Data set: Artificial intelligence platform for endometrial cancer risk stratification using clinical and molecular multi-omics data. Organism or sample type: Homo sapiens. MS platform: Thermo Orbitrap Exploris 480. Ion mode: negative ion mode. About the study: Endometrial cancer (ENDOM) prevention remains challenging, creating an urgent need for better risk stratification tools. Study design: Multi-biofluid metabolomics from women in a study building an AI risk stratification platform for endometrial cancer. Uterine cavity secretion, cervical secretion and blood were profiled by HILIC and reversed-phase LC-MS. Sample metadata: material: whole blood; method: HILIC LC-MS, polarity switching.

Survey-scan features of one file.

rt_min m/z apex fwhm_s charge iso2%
3.76 501.396 5.0e5 9 - -
3.76 242.044 4.8e5 7 - -
3.77 526.315 5.8e6 5 1 -
3.77 349.167 1.9e6 5 2 -
3.77 516.323 1.6e6 4 1 33
3.77 596.305 9.6e5 5 1 -
3.77 243.018 8.3e5 5 - -
3.77 187.109 7.3e5 5 - -
3.77 947.611 6.1e5 7 - -
3.77 446.336 5.3e5 10 - -
3.77 203.083 5.2e5 5 - -
3.77 576.471 4.6e5 9 - -
3.79 499.291 4.2e6 7 - -
3.79 502.271 1.5e6 4 1 -
3.79 236.105 6.5e5 14 - -
3.79 201.113 6.3e5 7 - -
3.79 592.467 5.4e5 9 - -
3.79 425.364 4.7e5 11 - -
3.79 574.456 4.3e5 10 - -
3.80 474.263 1.6e6 5 1 -
3.80 534.237 1.4e6 5 1 30
3.80 699.341 9.9e5 5 1 -
3.80 450.263 8.9e5 5 - -
3.80 185.118 7.4e5 5 - -
3.80 196.073 6.8e5 6 - -
3.80 549.380 5.6e5 11 - -
3.80 550.211 5.3e5 4 - -
3.80 461.327 5.0e5 8 - -
3.80 473.364 4.8e5 9 - -
3.80 165.092 4.2e5 7 - -
3.81 465.250 2.4e6 10 1 -
3.81 255.135 8.4e5 6 - -
3.81 589.448 5.6e5 14 - -
3.81 295.228 5.4e5 17 - -
3.81 300.067 5.0e5 13 - -
3.81 221.155 4.7e5 12 - -
3.81 169.062 4.5e5 11 - -
3.81 559.473 4.3e5 15 - -
3.82 203.050 5.9e5 12 - -
3.82 477.323 5.3e5 11 - -
